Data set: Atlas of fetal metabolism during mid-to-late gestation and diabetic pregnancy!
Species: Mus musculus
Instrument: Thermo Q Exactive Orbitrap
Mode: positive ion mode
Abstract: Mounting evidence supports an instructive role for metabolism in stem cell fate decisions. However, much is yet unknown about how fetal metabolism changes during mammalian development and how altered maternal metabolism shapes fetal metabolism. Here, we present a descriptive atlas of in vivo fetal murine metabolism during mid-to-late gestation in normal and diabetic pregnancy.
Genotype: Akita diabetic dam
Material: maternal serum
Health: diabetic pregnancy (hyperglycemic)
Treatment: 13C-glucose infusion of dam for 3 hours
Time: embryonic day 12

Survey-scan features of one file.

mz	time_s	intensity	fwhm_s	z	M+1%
613.1704	317	2.0e5	24	1	37
232.0936	317	1.8e5	15	-	-
201.0613	317	1.6e5	21	-	-
201.0438	317	1.5e5	18	-	-
336.0861	317	1.1e5	19	-	-
148.0599	317	9.0e4	40	-	-
558.1319	317	8.8e4	19	-	-
400.2424	317	8.1e4	132	-	-
213.1224	317	7.3e4	77	-	-
509.0401	317	6.9e4	40	-	-
642.1502	317	6.4e4	34	-	-
246.1089	317	6.3e4	18	-	-
487.0584	317	6.2e4	15	-	-
605.1848	317	6.2e4	25	-	-
322.0510	317	6.1e4	40	-	-
612.1739	317	5.6e4	21	-	-
347.1199	317	5.5e4	12	-	-
295.1277	317	5.0e4	34	-	-
539.1790	317	4.8e4	15	-	-
639.0935	317	4.7e4	37	-	-
184.0711	317	4.4e4	37	-	-
332.0763	317	4.4e4	16	-	-
366.1294	317	4.3e4	16	-	-
71.0489	317	3.6e4	18	-	-
154.0438	317	3.4e4	136	-	-
191.1101	317	3.0e4	105	-	-
208.0595	317	2.9e4	22	-	-
134.1378	317	2.8e4	25	-	-
845.1471	317	2.7e4	31	-	-
405.3557	317	2.7e4	13	-	-
74.0605	317	2.5e4	136	-	-
293.0964	317	2.3e4	21	-	-
332.1837	317	1.8e4	43	-	-
623.1216	320	3.4e5	31	1	23
431.0628	320	3.2e5	34	1	13
244.0917	320	3.0e5	27	1	10
409.0811	320	2.7e5	21	1	14
279.0284	320	2.6e5	34	-	-
631.1075	320	2.3e5	31	1	18
119.0701	320	1.7e5	28	-	-
188.1274	320	1.5e5	34	-	-
439.0510	320	1.5e5	34	-	-
444.1358	320	1.4e5	24	-	-
212.1270	320	1.3e5	22	-	-
212.1767	320	1.2e5	40	-	-
443.0515	320	9.1e4	15	-	-
101.0598	320	9.1e4	28	-	-
412.1381	320	8.9e4	27	-	-
165.0305	320	8.8e4	28	-	-
82.9890	320	8.7e4	18	-	-
408.0853	320	8.0e4	21	-	-
512.1636	320	7.8e4	28	-	-
359.1195	320	7.5e4	18	-	-
483.0442	320	6.6e4	24	-	-
634.1646	320	5.5e4	37	-	-
469.0479	320	5.2e4	18	-	-
447.0367	320	4.9e4	31	-	-
512.1444	320	4.8e4	24	-	-
194.0477	320	4.5e4	24	-	-
380.1299	320	3.3e4	15	-	-
205.0810	320	3.2e4	34	-	-
134.0959	320	3.2e4	31	-	-
655.3308	320	1.7e4	28	-	-
118.0990	323	2.2e5	15	-	-
501.0543	323	1.1e5	37	-	-
147.1122	323	8.7e4	40	-	-
430.0665	323	8.1e4	34	-	-
201.0596	323	7.7e4	31	-	-
630.1107	323	6.2e4	31	-	-
661.0770	323	5.7e4	37	-	-
244.0741	323	5.4e4	21	-	-
201.0891	323	5.3e4	24	-	-
183.0412	323	4.4e4	24	-	-
287.0142	323	3.7e4	34	-	-
212.1349	323	3.4e4	33	-	-
241.0051	323	2.6e4	28	-	-
124.0966	323	2.5e4	78	-	-
90.6903	323	2.3e4	21	-	-
207.1231	323	2.1e4	31	-	-
645.1034	326	2.8e5	40	1	18
282.1184	326	1.6e5	24	-	-
201.0848	326	1.5e5	18	-	-
653.0894	326	8.1e4	37	-	-
118.1039	326	7.7e4	25	-	-
306.1648	326	4.5e4	15	-	-
259.0526	326	4.5e4	21	-	-
212.0519	326	3.9e4	31	-	-
461.0327	326	3.9e4	46	-	-
182.1017	326	3.9e4	24	-	-
150.0792	326	3.7e4	18	-	-
160.9660	326	3.4e4	34	-	-
657.1998	326	3.4e4	102	-	-
814.2221	326	3.2e4	34	-	-
201.0296	326	3.0e4	21	-	-
186.0755	326	2.9e4	52	-	-
79.5317	326	2.7e4	15	-	-
188.1023	326	2.4e4	34	-	-
170.1506	326	2.4e4	34	-	-
238.1275	326	2.3e4	21	-	-
306.1187	326	2.2e4	24	-	-
111.0552	326	2.0e4	52	-	-
396.1068	329	3.4e5	25	1	13
518.1741	329	2.9e5	18	1	17
171.0951	329	2.9e5	40	-	-
526.1598	329	2.8e5	18	1	18
204.0859	329	1.5e5	37	-	-
212.1299	329	1.2e5	18	-	-
529.2168	329	1.2e5	25	-	-
118.0684	329	1.1e5	27	-	-
130.1587	329	9.6e4	40	-	-
525.1634	329	8.1e4	18	-	-
158.0442	329	5.7e4	31	-	-
604.1369	329	5.2e4	18	-	-
171.0890	329	4.9e4	43	-	-
170.1163	329	4.8e4	21	-	-
185.1642	329	4.1e4	34	-	-
249.1437	329	4.1e4	15	-	-
450.0938	329	3.7e4	46	-	-
344.1261	329	3.3e4	18	-	-
188.0911	329	3.1e4	24	-	-
127.0499	329	2.7e4	24	-	-
176.1276	329	2.7e4	71	-	-
104.0822	329	2.6e4	40	-	-
615.1800	329	2.3e4	49	-	-
217.1537	329	2.2e4	27	-	-
422.1029	332	1.9e5	25	1	15
222.0963	332	1.8e5	40	-	-
124.0866	332	1.6e5	59	-	-
200.9774	332	1.5e5	31	-	-
212.0119	332	1.4e5	27	-	-
292.1490	332	1.3e5	21	1	24
318.1897	332	8.8e4	25	-	-
339.1748	332	7.3e4	21	-	-
130.1022	332	6.8e4	18	-	-
201.1244	332	6.3e4	16	-	-
318.1146	332	6.2e4	18	-	-
538.1596	332	5.8e4	15	-	-
421.1065	332	5.3e4	27	-	-
245.0758	332	4.8e4	25	-	-
408.1063	332	4.0e4	18	-	-
170.0332	332	3.8e4	37	-	-
304.1487	332	3.4e4	21	-	-
587.0169	332	3.3e4	37	-	-
104.0426	332	2.5e4	37	-	-
212.0778	332	2.1e4	28	-	-
356.2162	335	1.8e5	21	1	19
445.0589	335	1.6e5	52	-	-
212.0837	335	1.3e5	46	-	-
164.0733	335	7.7e4	24	-	-
84.0811	335	6.9e4	27	-	-
527.0505	335	6.1e4	46	-	-
155.0097	335	6.0e4	28	-	-
352.1694	335	6.0e4	16	-	-
212.1730	335	5.8e4	19	-	-
552.1557	335	5.3e4	21	-	-
500.0800	335	4.3e4	24	-	-
170.0693	335	3.0e4	28	-	-
704.1783	335	2.5e4	15	-	-
326.1155	335	2.3e4	15	-	-
733.2522	338	2.6e5	28	1	47
341.1724	338	2.1e5	24	1	13
212.0595	338	1.6e5	37	-	-
249.1070	338	1.2e5	27	-	-
118.0500	338	1.1e5	25	-	-
194.1016	338	1.0e5	25	-	-
160.1074	338	9.5e4	21	-	-
327.0065	338	8.1e4	68	-	-
272.0880	338	7.0e4	16	-	-
276.1946	338	6.5e4	145	-	-
130.0696	338	6.3e4	24	-	-
301.0099	338	5.6e4	58	-	-
130.1248	338	4.9e4	28	-	-
368.2162	338	4.2e4	16	-	-
263.1225	338	4.1e4	43	-	-
235.0916	338	4.0e4	24	-	-
605.0277	338	2.9e4	27	-	-
100.0394	338	2.9e4	25	-	-
172.0362	338	2.8e4	25	-	-
500.2946	338	2.6e4	15	-	-
180.0317	338	2.2e4	53	-	-
526.0543	338	2.2e4	18	-	-
216.1222	338	2.1e4	28	-	-
482.1528	341	1.7e5	28	1	18
224.1119	341	1.2e5	74	1	17
240.1080	341	9.6e4	25	-	-
831.4150	341	4.9e4	25	-	-
162.0214	341	4.8e4	65	-	-
667.0848	341	4.2e4	43	-	-
170.0673	341	3.9e4	34	-	-
923.2398	341	3.7e4	18	-	-
370.1359	341	3.0e4	12	-	-
294.0893	341	2.5e4	21	-	-
168.0649	341	2.4e4	49	-	-
116.0532	345	1.5e5	12	-	-
838.2001	345	1.2e5	55	1	52
656.1457	345	5.1e4	49	-	-
290.1333	345	4.4e4	18	-	-
245.1485	345	4.3e4	28	-	-
404.9834	345	3.5e4	37	-	-
230.1321	345	2.7e4	15	-	-
